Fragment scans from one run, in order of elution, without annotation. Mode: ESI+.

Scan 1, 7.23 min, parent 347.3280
mz|I %
129.068|82.0
129.154|13.4
133.092|61.2
139.114|65.7
186.114|73.1
197.222|68.6
240.112|58.2
257.107|80.6
259.724|73.1
299.157|64.2
305.719|28.4
307.130|67.1
307.217|38.8
315.098|52.2
326.137|59.7
336.187|70.1
342.934|38.8
345.087|100.0
345.147|37.3
345.193|55.2
345.238|35.8

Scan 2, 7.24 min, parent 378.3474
mz|I %
83.951|74.6
191.179|55.2
199.824|52.2
248.780|67.2
251.127|56.7
269.027|55.2
271.194|67.2
283.262|100.0
284.026|53.7
293.253|52.2
301.130|74.6
307.246|49.2
313.391|59.7
341.208|49.2
355.264|91.0
356.262|73.1
358.188|49.2
363.788|58.2
371.362|88.1
372.049|38.8
375.955|68.6
376.136|50.8

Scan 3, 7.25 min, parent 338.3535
mz|I %
100.076|54.5
123.118|51.5
127.109|37.6
139.909|43.6
142.073|39.6
142.125|37.6
152.149|41.6
167.139|46.5
181.163|53.5
184.170|42.6
191.190|45.6
223.151|36.7
245.137|37.6
254.240|58.4
269.258|46.5
296.212|38.6
303.157|54.5
304.309|41.6
308.227|56.5
321.316|100.0
336.256|72.3
336.720|68.3

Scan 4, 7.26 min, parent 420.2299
mz|I %
145.018|68.6
153.032|43.1
155.141|78.4
197.149|78.4
236.159|58.8
241.100|100.0
289.168|84.3
293.192|84.3
298.074|88.2
315.180|68.6
331.196|80.4
333.191|45.1
339.193|90.2
341.308|43.1
351.172|68.6
360.989|47.0
365.107|86.3
375.330|82.3
379.323|62.7
401.252|78.4
402.245|70.6
418.297|86.3

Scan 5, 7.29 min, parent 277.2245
mz|I %
145.061|50.8
149.028|65.6
155.109|100.0
165.168|50.8
168.107|77.0
203.128|47.5
235.087|13.1
238.941|68.8
275.110|65.6

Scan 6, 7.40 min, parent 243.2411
mz|I %
95.087|86.2
101.059|48.3
107.087|51.7
110.037|96.5
117.092|51.7
125.091|37.9
135.118|77.6
139.996|91.3
143.161|62.1
170.079|44.8
171.111|100.0
173.153|62.1
176.884|58.6
188.172|81.0
202.961|29.3
210.146|58.6
224.218|68.9
241.112|77.6
241.143|48.3
241.170|74.1

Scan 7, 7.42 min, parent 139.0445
mz|I %
121.031|100.0
122.087|26.4
139.048|28.7

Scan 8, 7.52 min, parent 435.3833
mz|I %
103.040|38.6
111.119|44.3
133.078|50.0
141.161|44.3
167.154|37.5
173.077|55.7
191.113|42.1
201.128|55.7
223.097|47.7
239.149|100.0
247.175|43.2
281.189|43.2
285.273|53.4
295.137|62.5
337.264|50.0
348.291|52.3
365.114|44.3
392.261|42.1
408.813|59.1
413.109|45.5
433.167|64.8
433.283|45.5

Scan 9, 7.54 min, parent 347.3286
mz|I %
97.102|70.3
107.070|54.7
109.104|57.2
115.055|53.6
133.083|45.2
151.092|42.8
226.264|47.6
252.219|44.1
254.002|52.4
257.107|40.5
271.264|63.1
275.079|51.2
286.022|55.9
300.112|38.1
318.385|64.3
327.231|42.8
330.215|36.9
331.797|65.5
339.750|72.6
344.373|35.7
345.156|45.2
345.242|100.0

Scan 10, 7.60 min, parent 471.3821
mz|I %
121.066|73.0
125.055|57.1
171.112|61.9
174.137|82.6
188.052|68.3
189.162|100.0
219.134|69.8
227.053|69.8
302.198|55.6
313.912|92.0
316.219|61.9
321.971|63.5
335.702|68.3
337.239|60.3
367.295|69.8
385.167|66.7
454.353|85.7
468.326|66.7
469.166|63.5
469.288|61.9
469.329|69.8
469.396|57.1

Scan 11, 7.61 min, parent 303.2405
mz|I %
140.001|50.0
229.033|47.7
245.835|5.8
263.128|55.8
301.127|100.0

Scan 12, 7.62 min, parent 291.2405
mz|I %
96.081|29.1
135.085|29.7
160.133|100.0
207.056|21.5
219.167|29.1
231.143|18.6
273.182|25.6
273.208|20.9
275.086|12.8
289.093|25.0
289.152|22.1

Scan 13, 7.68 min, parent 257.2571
mz|I %
84.044|44.0
95.083|16.7
105.885|66.7
107.091|66.7
125.095|32.1
125.111|65.5
131.109|64.3
137.894|56.0
154.132|44.0
167.139|40.5
167.803|38.1
168.963|39.3
170.046|34.5
187.172|56.0
197.913|36.9
215.111|54.8
219.211|47.6
220.211|40.5
237.219|100.0
239.224|44.0
255.228|29.8

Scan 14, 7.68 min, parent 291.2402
mz|I %
78.891|13.6
102.020|31.3
112.032|54.2
120.963|39.8
142.118|39.8
145.186|46.6
157.191|55.1
160.133|100.0
161.135|34.7
223.135|27.1
233.220|21.2
269.131|28.8
271.779|18.6
272.195|50.0
288.738|41.5
289.125|33.1
289.151|24.6

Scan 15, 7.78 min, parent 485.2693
mz|I %
111.081|44.0
132.098|45.9
142.939|77.1
157.088|43.1
195.124|45.0
199.121|51.4
213.110|100.0
229.114|43.1
301.199|45.9
313.306|43.1
323.286|46.8
337.133|60.6
347.223|54.2
405.349|61.5
406.362|58.7
423.328|43.1
425.355|48.6
448.278|49.6
469.349|78.9
482.364|94.5
482.417|69.7
483.378|53.2

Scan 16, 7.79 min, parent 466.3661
mz|I %
104.996|56.2
137.093|51.7
140.095|59.6
167.108|69.7
175.075|55.1
183.099|47.2
203.081|59.6
219.972|48.3
242.287|56.2
295.192|46.1
306.248|74.2
313.211|50.6
313.278|58.4
325.175|58.4
333.143|49.4
333.819|56.2
337.875|44.9
384.320|100.0
400.172|67.4
420.157|47.2
429.373|53.9
464.312|53.9

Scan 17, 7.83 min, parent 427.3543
mz|I %
88.055|67.1
136.079|94.0
176.001|68.6
197.121|62.7
213.151|79.1
231.186|62.7
272.201|88.1
289.167|58.2
315.219|76.1
315.943|59.7
329.236|73.1
333.176|67.1
350.773|61.2
369.190|77.6
370.994|56.7
376.700|59.7
377.219|79.1
396.855|61.2
409.300|82.1
425.290|58.2
425.361|100.0
425.732|59.7

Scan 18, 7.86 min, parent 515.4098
mz|I %
106.862|43.9
133.048|45.6
166.093|47.4
180.093|50.0
199.124|50.0
246.150|47.4
249.031|42.1
250.160|43.0
254.141|43.9
347.221|38.6
354.252|43.0
371.259|55.3
395.120|38.6
395.226|39.5
396.228|39.5
437.294|47.4
454.273|40.4
456.312|45.6
463.275|43.0
495.387|44.7
507.844|44.7
513.348|100.0

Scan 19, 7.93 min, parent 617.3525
mz|I %
142.940|100.0
149.021|39.4
182.776|41.8
211.134|38.5
239.086|55.8
247.921|44.3
260.828|48.4
265.106|77.0
272.194|49.2
273.194|48.4
289.150|42.6
294.208|39.4
310.271|39.4
317.236|50.0
333.185|62.3
405.296|38.5
419.221|41.8
433.287|46.7
513.378|56.6
515.379|39.4
595.550|38.5
614.425|67.2

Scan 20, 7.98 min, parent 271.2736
mz|I %
101.044|84.9
101.060|52.0
109.104|47.9
117.090|58.9
121.110|90.4
131.104|47.9
135.115|71.2
136.972|68.5
143.975|50.7
149.130|100.0
157.972|60.3
163.147|65.7
173.156|45.2
177.172|53.4
178.175|54.8
181.160|65.7
190.003|49.3
191.173|46.6
192.997|61.6
195.192|50.7
267.270|52.0
269.196|71.2

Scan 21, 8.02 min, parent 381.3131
mz|I %
170.997|47.7
201.021|73.8
217.053|49.2
241.013|67.7
242.092|100.0
267.159|50.8
268.840|44.6
313.155|52.3
315.235|92.3
321.204|52.3
326.972|52.3
328.882|46.1
332.845|53.9
338.343|61.6
339.186|53.9
375.045|44.6
376.731|43.1
377.121|21.5
377.399|24.6
379.218|53.9
379.249|69.2
379.313|60.0

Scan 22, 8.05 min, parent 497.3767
mz|I %
89.951|14.6
175.131|13.9
217.115|13.9
247.022|15.9
286.197|13.9
330.244|17.6
341.013|16.6
354.218|13.2
355.256|12.9
362.949|15.6
369.255|16.3
381.276|100.0
382.279|26.4
399.304|13.2
410.335|14.9
438.231|16.9
439.315|19.0
440.308|31.2
440.336|12.9
467.340|19.7
495.349|28.8
495.817|15.6

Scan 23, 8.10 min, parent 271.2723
mz|I %
95.085|74.1
123.144|62.9
124.931|35.2
125.095|77.8
135.000|68.5
145.121|59.2
155.079|66.6
167.074|96.3
190.000|75.9
195.187|87.0
201.032|57.4
209.181|72.2
233.090|72.2
233.229|31.5
244.237|96.3
250.175|100.0
253.130|88.9

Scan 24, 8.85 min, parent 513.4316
mz|I %
112.084|18.0
123.082|16.7
156.971|11.4
210.940|14.2
211.056|13.2
226.958|14.2
235.179|16.4
314.332|11.7
327.800|11.4
396.205|12.0
396.799|12.6
475.993|17.4
495.364|11.4
497.404|13.9
509.855|60.6
510.255|11.7
510.359|100.0
510.856|12.6
511.137|15.5
511.323|17.0
511.369|15.8
511.825|11.4

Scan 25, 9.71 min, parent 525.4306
mz|I %
106.076|69.3
135.000|45.3
185.894|61.4
215.120|54.7
220.090|100.0
323.021|46.7
331.213|48.0
343.240|46.7
374.158|53.3
387.949|49.3
417.363|46.7
419.240|57.3
451.363|64.0
490.310|46.7
506.795|84.0
522.023|68.0
522.353|61.4
522.601|45.3
522.687|64.0
523.355|100.0
523.605|45.3
523.880|64.0

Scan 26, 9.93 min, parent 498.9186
mz|I %
143.965|22.9
158.966|77.7
186.774|28.7
217.097|24.8
226.952|86.0
231.080|24.8
256.208|26.8
291.059|24.2
294.153|34.4
333.129|22.9
360.134|24.2
362.928|47.1
365.936|36.9
375.099|23.6
429.035|27.4
430.919|100.0
451.385|26.1
453.357|24.8
458.940|34.4
496.450|26.8
497.233|27.4
497.311|24.2

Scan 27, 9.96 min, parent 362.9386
mz|I %
90.974|7.9
112.935|7.0
148.111|12.0
158.957|12.0
162.015|4.1
217.109|10.5
226.951|100.0
227.164|5.0
252.741|9.4
282.115|9.4
294.936|9.4
317.176|8.5
347.275|9.4
360.135|8.8
360.864|10.5
361.068|4.1
361.120|13.2
361.148|37.1
361.227|7.3
361.266|10.2

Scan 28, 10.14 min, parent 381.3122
mz|I %
158.967|100.0
164.035|91.3
220.066|65.2
240.167|93.5
259.313|32.6
277.030|97.8
298.006|19.6
308.171|63.0
315.028|69.5
315.102|34.8
377.005|52.2
378.339|100.0
379.191|67.4
379.333|93.5

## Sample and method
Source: Homo sapiens
Mass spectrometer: maXis
Run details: material: skin swab; extract: ethanol-water (1:1); method: electrospray ionization (positive), C18 reverse phase, maXis Impact; clinical group: healthy
Project: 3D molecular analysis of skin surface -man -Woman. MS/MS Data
